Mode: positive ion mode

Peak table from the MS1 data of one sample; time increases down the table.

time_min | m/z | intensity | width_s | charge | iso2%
16.25 | 535.495 | 2.1e1 | 4 | - | -
16.25 | 702.534 | 1.3e1 | 3 | - | -
16.26 | 660.631 | 3.9e1 | 13 | - | -
16.26 | 111.522 | 2.8e1 | 7 | - | -
16.26 | 706.720 | 1.6e1 | 5 | - | -
16.26 | 715.173 | 1.2e1 | 4 | - | -
16.26 | 284.915 | 1.2e1 | 5 | - | -
16.27 | 624.633 | 4.7e1 | 8 | - | -
16.27 | 610.614 | 4.6e1 | 3 | - | -
16.27 | 518.449 | 1.9e1 | 5 | - | -
16.27 | 250.180 | 1.3e1 | 4 | - | -
16.27 | 470.472 | 1.3e1 | 4 | - | -
16.27 | 101.009 | 8.0e0 | 5 | - | -
16.28 | 595.588 | 3.6e1 | 5 | - | -
16.28 | 548.513 | 3.6e1 | 4 | - | -
16.28 | 408.358 | 1.7e1 | 8 | - | -
16.29 | 607.598 | 3.9e1 | 8 | - | -
16.29 | 676.663 | 3.6e1 | 7 | - | -
16.29 | 143.960 | 3.6e1 | 7 | - | -
16.29 | 562.523 | 3.5e1 | 4 | - | -
16.29 | 569.581 | 2.4e1 | 4 | - | -
16.29 | 520.489 | 2.1e1 | 4 | - | -
16.29 | 675.666 | 1.5e1 | 5 | - | -
16.29 | 522.502 | 3.0e1 | 5 | - | -
16.29 | 686.662 | 2.7e1 | 3 | - | -
16.29 | 663.475 | 2.5e1 | 3 | - | -
16.29 | 243.890 | 2.2e1 | 3 | - | -
16.29 | 730.700 | 2.1e1 | 6 | - | -
16.30 | 644.204 | 4.3e1 | 2 | - | -
16.30 | 182.964 | 3.5e1 | 4 | - | -
16.30 | 672.637 | 3.0e1 | 3 | - | -
16.30 | 636.145 | 2.7e1 | 3 | - | -
16.30 | 546.487 | 2.4e1 | 5 | - | -
16.30 | 615.542 | 2.3e1 | 3 | - | -
16.30 | 484.382 | 2.1e1 | 4 | - | -
16.30 | 631.188 | 1.9e1 | 2 | - | -
16.30 | 542.571 | 1.7e1 | 7 | - | -
16.30 | 722.650 | 1.4e1 | 4 | - | -
16.30 | 149.026 | 1.1e1 | 7 | - | -
16.31 | 692.675 | 2.5e1 | 4 | - | -
